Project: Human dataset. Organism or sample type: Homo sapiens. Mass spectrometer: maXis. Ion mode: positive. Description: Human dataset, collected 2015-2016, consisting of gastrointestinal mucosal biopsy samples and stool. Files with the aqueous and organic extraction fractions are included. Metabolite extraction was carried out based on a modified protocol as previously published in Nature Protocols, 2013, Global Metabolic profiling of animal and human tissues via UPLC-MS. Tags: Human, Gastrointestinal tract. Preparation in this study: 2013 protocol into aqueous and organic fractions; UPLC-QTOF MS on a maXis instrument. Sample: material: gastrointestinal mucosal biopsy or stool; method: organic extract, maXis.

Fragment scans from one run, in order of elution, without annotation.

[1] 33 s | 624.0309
289.943 1
331.952 2
351.959 1
393.969 3
413.974 2
415.970 2
455.987 3
475.991 2
477.987 5
540.005 11
541.006 1
558.014 3
622.028 100
624.032 2

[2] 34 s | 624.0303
331.953 2
351.957 1
393.968 3
413.976 2
415.971 2
455.986 3
475.992 3
477.987 5
540.004 12
541.006 1
558.014 4
622.028 100
624.031 2

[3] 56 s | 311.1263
114.090 45
141.051 23
150.054 24
152.037 19
158.059 16
159.061 30
170.047 48
186.020 20
197.097 11
198.043 88
198.094 64
199.050 11
206.097 17
216.053 100
217.057 9
234.063 20
281.096 40
283.096 13
297.081 11
299.106 34
300.107 11
301.104 11

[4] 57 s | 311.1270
114.091 49
141.049 18
150.056 29
152.037 41
159.060 56
168.013 15
170.047 55
186.019 20
187.022 14
188.059 19
197.095 13
198.043 100
198.093 52
199.045 12
216.055 71
217.056 23
234.065 17
280.089 11
281.095 42
283.092 13
299.104 68
301.106 13

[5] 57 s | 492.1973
152.038 8
170.047 12
172.043 100
173.048 9
188.057 10
190.055 81
191.058 14
208.065 28
265.122 23
265.985 8
266.030 48
283.131 38
283.998 10
284.041 37
285.128 84
286.130 9
301.142 16
302.052 21
303.137 51
304.141 9
379.113 43
397.123 22

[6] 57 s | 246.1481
71.928 3
96.077 7
97.988 3
105.093 3
114.090 13
130.052 3
132.101 4
133.064 25
136.072 79
142.070 20
151.075 100
151.106 3
152.038 39
153.041 6
160.081 20
170.048 55
188.058 21
189.061 6
197.902 3
199.112 9
206.067 5
207.101 3

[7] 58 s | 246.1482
114.091 27
124.016 6
132.100 8
133.064 47
136.073 88
141.017 5
142.069 58
143.073 5
150.022 5
151.075 100
152.037 50
153.042 5
156.037 7
160.080 13
170.048 72
171.053 8
188.059 36
188.088 5
190.104 8
199.112 8
206.068 8
216.868 5

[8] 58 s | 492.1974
152.038 11
170.049 10
172.044 100
190.053 91
208.064 33
209.065 6
265.121 33
265.986 16
266.029 39
266.126 10
283.131 29
283.997 10
284.042 39
285.128 72
286.131 9
301.142 17
302.049 25
303.137 56
304.138 7
379.114 38
380.116 10
397.123 32

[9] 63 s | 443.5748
144.010 11
152.034 14
170.025 32
171.031 32
172.041 11
188.035 15
214.017 31
215.023 33
216.019 16
232.026 30
233.033 20
268.944 12
281.093 45
282.098 66
283.096 42
285.092 11
286.093 15
299.104 74
300.107 100
301.106 29
302.113 17
328.102 30

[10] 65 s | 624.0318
331.952 2
351.959 1
393.969 3
413.975 2
415.971 2
455.985 3
475.993 3
477.988 4
540.005 12
541.006 2
558.015 5
622.029 100
624.031 2

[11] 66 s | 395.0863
96.078 15
136.072 26
151.024 11
170.043 15
187.024 13
188.016 70
190.054 23
204.031 11
205.057 14
206.028 60
207.030 11
208.062 17
252.093 12
265.117 14
281.094 75
282.097 19
299.103 100
300.015 11
309.149 13
311.164 18
327.157 22
329.173 30

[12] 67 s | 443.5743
142.015 11
170.025 37
171.030 20
186.018 13
188.033 16
214.014 55
215.021 31
216.020 10
232.027 26
233.039 37
253.084 11
281.094 43
282.095 58
283.094 48
285.088 23
286.953 10
299.103 100
300.107 93
301.106 36
328.101 17
348.953 9
386.033 9

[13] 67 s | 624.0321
331.951 1
351.959 1
353.954 1
393.970 3
413.976 2
415.972 2
455.986 3
475.992 3
477.987 4
540.004 11
541.009 2
558.014 4
622.029 100
624.031 2

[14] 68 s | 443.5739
142.016 12
152.038 11
170.026 59
171.028 20
188.036 12
214.014 45
215.022 22
232.025 42
233.034 17
268.941 15
280.084 18
281.093 44
282.097 38
283.094 56
285.092 11
299.104 67
300.107 100
301.106 32
320.960 12
327.096 12
328.105 28
329.105 14

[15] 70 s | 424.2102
152.036 6
170.048 5
171.053 1
188.058 4
198.043 100
199.046 9
200.046 3
206.070 1
216.054 84
217.057 7
234.064 20
235.065 4
252.075 1
265.121 2
266.131 1
283.131 2
311.127 27
312.130 7
313.134 1
329.137 4
330.140 2
331.220 1

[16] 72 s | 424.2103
114.090 3
139.007 3
152.037 5
170.048 7
184.980 2
188.057 4
197.804 2
198.043 100
199.046 9
200.041 3
216.053 77
217.057 11
220.044 2
234.064 22
244.949 2
283.127 4
288.934 2
295.194 2
311.127 25
312.139 4
329.137 8
331.146 2

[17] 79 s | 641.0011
135.982 13
137.055 13
142.942 15
192.956 14
221.044 13
301.226 14
357.142 13
359.158 22
373.960 13
405.851 13
429.962 17
449.995 14
458.098 13
478.104 18
499.980 14
518.000 22
558.083 15
582.015 22
583.028 13
595.569 15
602.019 100
619.959 16

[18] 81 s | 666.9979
125.099 4
247.926 4
256.076 4
340.144 4
350.115 4
387.056 4
415.968 5
455.983 7
477.988 11
510.525 4
512.197 7
532.013 4
540.003 25
541.005 5
558.006 9
561.997 4
602.021 6
621.538 4
621.572 5
622.027 100
623.033 19
633.608 4

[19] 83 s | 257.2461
91.048 10
114.089 11
118.001 11
138.960 10
138.984 16
139.006 16
140.943 11
142.012 11
142.866 13
143.956 11
144.013 12
158.010 12
163.971 11
168.009 46
170.025 100
185.960 20
186.021 55
188.034 16
192.895 12
196.005 22
204.028 24
205.909 12

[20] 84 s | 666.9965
214.049 3
266.947 4
269.940 5
293.081 3
293.187 3
331.956 4
365.736 3
366.755 3
409.073 3
433.986 3
455.981 4
477.990 6
505.771 3
525.750 4
540.002 12
541.006 3
558.017 3
602.021 5
603.025 4
622.026 100
623.026 16
628.988 4

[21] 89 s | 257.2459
132.974 11
140.952 12
142.090 12
143.082 10
156.019 12
158.952 10
167.081 23
168.006 34
170.025 100
171.030 18
172.027 10
177.927 12
186.020 13
188.035 50
196.014 31
197.994 16
198.042 10
202.042 11
204.028 14
204.923 12
205.131 11
241.156 10

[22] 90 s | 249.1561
81.903 8
101.996 9
113.961 8
114.087 8
115.958 37
118.918 9
124.085 8
125.938 8
136.072 100
136.095 9
140.948 9
150.953 7
156.998 8
157.088 9
177.935 9
189.024 8
198.883 8
200.863 8
205.925 8
207.032 9
208.924 9
231.019 8

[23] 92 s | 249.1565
97.969 9
115.957 27
116.919 8
133.082 10
133.970 7
136.073 100
137.076 8
142.019 8
144.911 8
152.039 10
155.002 8
156.886 10
166.939 10
174.043 8
185.012 7
186.025 10
189.117 8
201.074 8
208.915 8
209.084 8
233.148 9
240.126 8

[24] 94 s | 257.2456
114.098 12
131.976 12
156.988 12
163.015 13
168.009 51
168.925 13
169.016 12
170.027 100
171.982 13
184.977 12
185.015 13
186.019 33
186.044 12
188.034 26
194.001 12
196.014 16
203.917 12
204.028 13
206.909 14
214.011 19
216.050 16
233.030 13

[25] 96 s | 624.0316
289.941 1
331.953 2
351.958 1
393.969 3
413.974 2
415.970 2
455.985 3
475.991 3
477.988 6
540.004 13
541.006 1
558.015 4
622.028 100
624.032 2

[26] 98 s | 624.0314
289.943 1
331.953 2
351.958 1
393.969 4
413.975 3
415.970 2
455.986 3
475.992 3
477.988 5
540.004 13
541.007 2
558.014 5
622.028 100
624.030 2

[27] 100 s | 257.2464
96.085 9
101.950 8
119.961 9
128.959 10
137.969 8
160.996 9
163.005 10
167.083 21
168.012 18
169.013 9
170.024 100
170.064 10
171.027 13
183.962 9
186.020 30
188.008 8
188.038 25
194.910 8
196.014 10
198.042 12
202.014 9
214.012 12

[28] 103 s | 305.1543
100.989 13
109.874 14
110.095 22
148.085 13
152.984 13
153.041 14
171.808 13
172.041 14
173.873 18
177.016 15
179.884 20
189.879 16
190.056 16
195.107 14
196.147 17
207.962 17
215.901 13
240.856 16
248.997 14
283.815 13
302.062 16
305.155 100

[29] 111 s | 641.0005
153.066 15
215.010 17
288.982 15
289.229 14
330.217 14
352.054 24
369.780 19
376.010 16
383.942 17
453.798 15
478.000 17
481.784 15
518.013 14
520.001 18
540.007 29
577.393 15
595.036 14
602.022 100
602.102 15
603.017 14
617.950 14
622.039 23

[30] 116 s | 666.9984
256.910 4
373.958 4
383.934 4
386.220 4
414.037 4
418.933 4
439.252 4
441.000 4
455.972 6
477.991 12
479.979 4
540.004 12
540.995 7
558.020 6
580.238 4
583.042 5
602.016 8
606.407 4
622.026 100
622.110 4
623.028 9
624.039 6

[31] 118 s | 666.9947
268.991 5
331.952 7
335.318 4
364.926 4
393.984 5
409.093 4
415.959 4
455.985 5
472.103 4
476.026 6
477.984 6
495.271 5
499.567 4
540.008 14
541.116 4
558.007 6
602.020 10
619.997 4
622.026 100
622.143 4
623.027 16
655.953 4

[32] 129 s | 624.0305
331.952 2
351.959 1
393.969 3
413.975 2
415.971 2
455.985 3
475.991 3
477.987 6
540.004 12
541.006 1
558.015 4
622.029 100
624.031 2

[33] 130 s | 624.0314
289.941 1
331.952 2
351.959 1
393.968 3
413.975 2
415.970 2
455.986 3
475.991 3
477.987 4
540.004 11
541.007 1
558.014 4
622.029 100
624.031 2

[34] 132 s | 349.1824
89.107 5
110.072 9
120.080 6
125.978 4
129.102 11
130.047 4
141.000 4
156.103 4
166.983 4
167.042 4
172.042 5
181.111 4
182.084 5
190.007 4
203.038 4
209.097 7
213.026 4
238.122 5
250.150 4
309.217 5
320.237 4
349.181 100

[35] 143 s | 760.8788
169.096 41
195.072 15
213.086 45
240.133 67
241.080 25
241.137 16
259.091 15
276.157 15
311.171 14
316.111 14
324.118 16
342.127 100
343.133 28
360.136 34
408.225 24
413.163 86
431.176 39
444.246 28
541.293 26
545.795 16
612.330 19
677.959 20

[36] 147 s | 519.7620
110.072 12
113.068 23
120.081 18
129.066 11
129.101 100
131.082 11
133.060 14
141.064 37
142.064 10
159.074 20
171.075 14
180.076 11
184.068 13
197.162 11
198.086 63
199.092 15
216.095 24
276.168 27
278.150 11
329.156 12
374.241 15
402.202 11

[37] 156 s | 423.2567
120.082 19
129.100 53
130.083 69
145.058 27
147.112 83
157.097 23
157.132 47
158.136 22
173.127 100
181.083 23
185.127 35
201.121 83
216.133 20
228.161 19
260.195 36
272.156 53
313.200 29
331.231 24
337.178 28
343.198 40
399.239 24
421.207 32

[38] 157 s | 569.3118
110.071 1
129.103 2
130.050 1
132.081 1
136.071 1
159.109 1
197.125 2
201.122 1
235.113 2
249.164 1
285.134 1
305.120 1
311.143 2
313.161 2
321.002 1
323.135 1
340.203 1
347.927 1
372.188 1
458.323 1
549.928 1
569.312 100

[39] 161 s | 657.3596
102.056 3
129.102 4
140.014 4
156.009 13
184.073 3
213.081 2
255.120 3
285.018 8
286.024 3
287.018 2
311.145 3
313.157 3
326.695 3
327.202 3
355.167 6
374.909 4
376.918 3
387.192 3
392.146 2
622.946 3
624.934 5
657.358 100

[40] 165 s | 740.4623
105.046 27
106.053 29
129.104 31
133.086 47
156.011 64
158.007 33
199.115 30
229.156 31
283.139 21
285.020 100
286.023 40
287.014 22
288.020 22
358.988 33
364.776 22
568.343 41
621.109 43
623.950 23
624.957 39
625.112 22
625.956 24
626.945 47

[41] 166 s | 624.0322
331.952 2
393.970 3
413.977 2
415.971 2
455.986 3
475.992 3
477.988 5
540.005 11
541.007 2
558.014 3
622.029 100
624.032 2

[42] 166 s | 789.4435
160.949 10
203.020 9
224.105 9
261.060 10
280.160 12
285.017 13
369.185 11
385.209 10
420.029 9
420.192 12
420.918 11
432.228 9
498.217 10
547.164 10
561.828 12
580.967 10
584.316 12
622.025 12
646.297 10
660.335 9
767.471 10
789.443 100

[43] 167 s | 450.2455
97.066 10
102.067 10
120.081 9
129.102 20
133.086 21
144.077 11
149.009 7
155.105 10
159.080 6
166.088 13
177.113 21
191.010 9
195.084 6
196.087 6
254.063 7
263.110 7
279.122 10
355.093 7
447.235 7
447.735 15
448.249 8
450.245 100

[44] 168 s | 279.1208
105.032 11
111.081 10
114.092 11
117.071 20
121.029 9
139.006 15
141.090 10
142.969 10
149.025 21
150.025 10
151.989 9
153.062 9
161.060 9
176.033 10
189.168 10
191.103 14
192.105 11
196.051 9
215.922 11
217.060 11
263.124 10
279.121 100

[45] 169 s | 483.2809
102.067 34
124.082 19
133.087 100
135.102 28
137.103 20
144.078 49
146.097 28
153.052 23
155.101 19
177.112 87
178.117 32
193.082 26
221.138 55
237.110 22
251.121 20
267.121 45
289.125 22
295.148 20
326.166 23
391.196 23
479.255 27
481.254 28

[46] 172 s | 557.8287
102.065 25
110.070 7
111.072 8
124.080 24
133.063 7
133.085 100
134.089 10
144.077 44
146.092 14
155.098 18
166.088 12
177.111 63
178.113 6
188.100 19
189.040 6
199.126 9
221.137 24
227.061 10
232.129 7
233.069 10
265.163 12
375.201 11

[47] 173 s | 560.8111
102.068 53
124.081 19
129.101 11
131.075 10
133.085 100
144.081 10
146.086 7
155.100 29
166.089 10
177.113 28
178.113 8
179.109 9
181.078 10
183.060 7
188.099 9
221.134 10
234.128 10
293.119 8
302.048 8
357.142 8
510.238 9
560.810 54

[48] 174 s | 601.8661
102.068 24
111.074 11
124.082 29
131.074 10
133.088 100
134.090 7
144.079 40
146.095 17
155.100 14
166.092 26
175.099 16
177.115 82
188.105 18
199.120 8
207.119 8
211.110 8
221.142 21
229.157 6
255.123 7
265.168 9
297.171 6
421.819 6

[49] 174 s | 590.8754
102.067 13
124.081 21
131.072 11
133.088 100
134.091 19
144.079 14
146.102 16
155.098 14
158.094 10
166.094 22
175.097 10
177.114 49
181.087 10
198.047 10
199.097 10
221.141 19
230.043 10
240.121 10
277.116 13
328.175 11
435.221 11
479.253 13

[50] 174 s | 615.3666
102.070 15
113.063 10
124.081 32
131.074 12
133.088 100
134.093 10
139.006 9
144.079 31
146.094 13
155.098 10
166.093 22
173.135 9
175.101 17
177.115 78
188.108 9
196.109 9
199.127 8
209.054 8
221.142 25
239.155 8
380.130 8
612.326 8

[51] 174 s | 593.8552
124.083 19
126.066 13
133.087 100
144.078 14
153.024 13
166.095 35
177.115 23
221.148 16
222.142 17
239.091 13
253.037 18
307.011 15
307.154 17
309.169 13
337.126 18
337.170 12
361.191 14
367.185 13
400.912 15
451.768 13
483.164 15
523.273 16

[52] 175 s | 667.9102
102.069 17
124.083 7
133.089 100
134.094 10
144.080 42
146.094 10
155.104 12
166.093 32
168.110 7
175.097 7
177.116 64
178.117 6
188.106 33
210.121 19
221.144 18
222.150 6
265.170 10
266.171 6
287.148 9
321.133 7
419.227 6
622.039 15

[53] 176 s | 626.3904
102.069 3
123.042 2
133.088 6
134.094 2
146.095 2
177.112 3
309.963 2
393.980 5
394.987 3
395.986 3
396.979 2
477.997 3
479.005 4
480.004 4
497.013 2
540.019 3
541.022 15
542.025 4
559.037 3
622.039 3
623.044 100
624.046 35

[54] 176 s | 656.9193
102.070 25
103.075 11
124.083 23
133.088 100
139.006 16
144.078 20
155.104 23
166.093 13
172.995 12
175.099 12
177.115 47
188.102 14
199.096 12
239.059 11
251.129 14
255.119 11
256.118 10
257.124 10
293.899 12
338.110 15
371.212 11
416.236 15

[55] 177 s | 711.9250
102.067 13
111.071 6
124.082 20
133.086 100
144.077 26
146.094 14
155.101 9
166.090 36
175.096 13
177.113 52
178.116 6
187.125 8
188.104 22
210.121 10
214.118 11
219.122 8
221.139 18
244.166 15
254.149 6
256.133 6
265.163 8
595.345 6

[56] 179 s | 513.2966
102.067 37
124.082 26
133.087 100
134.087 31
138.034 23
139.031 18
144.076 81
146.094 18
155.101 29
166.088 28
177.113 61
179.120 20
199.099 20
204.075 25
221.140 31
349.189 18
393.206 25
419.215 20
437.237 22
481.257 24
511.275 21
511.618 53

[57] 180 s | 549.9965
102.067 39
111.074 7
113.061 4
115.074 5
124.080 26
131.065 4
133.086 100
134.089 6
144.077 22
146.095 13
152.059 5
155.101 12
166.091 8
174.073 6
175.095 8
177.112 52
178.115 8
188.103 13
199.092 4
221.139 7
265.163 6
331.167 4

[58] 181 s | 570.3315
102.068 31
117.092 8
124.080 32
131.071 9
133.086 100
138.031 7
144.077 48
146.094 17
151.060 9
155.100 15
166.090 25
168.107 12
177.113 73
188.104 12
210.115 10
221.139 27
325.164 10
331.176 7
393.210 8
437.237 9
481.262 10
525.291 9

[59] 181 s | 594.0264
102.068 42
115.077 5
117.092 8
124.081 24
131.069 5
133.087 100
134.090 12
144.078 22
146.094 15
152.064 6
155.100 21
166.091 13
168.108 5
175.098 6
177.114 54
178.117 8
188.104 6
199.128 6
221.138 8
240.112 5
343.167 10
344.171 5

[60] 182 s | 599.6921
102.068 46
124.081 42
133.087 100
134.089 9
144.078 54
146.095 18
155.098 20
166.091 41
168.109 11
177.114 90
188.103 17
199.127 10
210.117 14
221.139 27
283.177 8
297.167 8
331.176 11
349.182 11
437.242 10
481.267 9
507.284 13
569.312 9

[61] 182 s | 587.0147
102.067 30
111.073 9
113.063 11
117.090 25
122.064 10
124.084 11
133.086 100
134.090 13
144.078 19
155.098 21
160.048 9
166.090 23
177.113 44
188.105 11
210.120 11
221.143 11
254.146 11
319.117 16
343.168 18
481.268 9
482.267 9
558.020 17

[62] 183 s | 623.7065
133.085 2
177.111 1
331.952 2
351.957 1
393.969 3
413.974 2
415.971 2
455.984 2
475.991 3
477.986 5
540.003 12
541.007 1
558.013 4
622.027 100

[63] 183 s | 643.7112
102.066 31
124.080 19
133.085 100
144.077 38
146.092 11
155.098 11
166.090 26
168.104 6
175.095 7
177.111 62
178.112 6
188.102 15
210.113 8
221.136 20
243.117 6
287.145 7
305.155 7
437.232 9
481.257 9
525.287 7
551.296 7
602.012 8
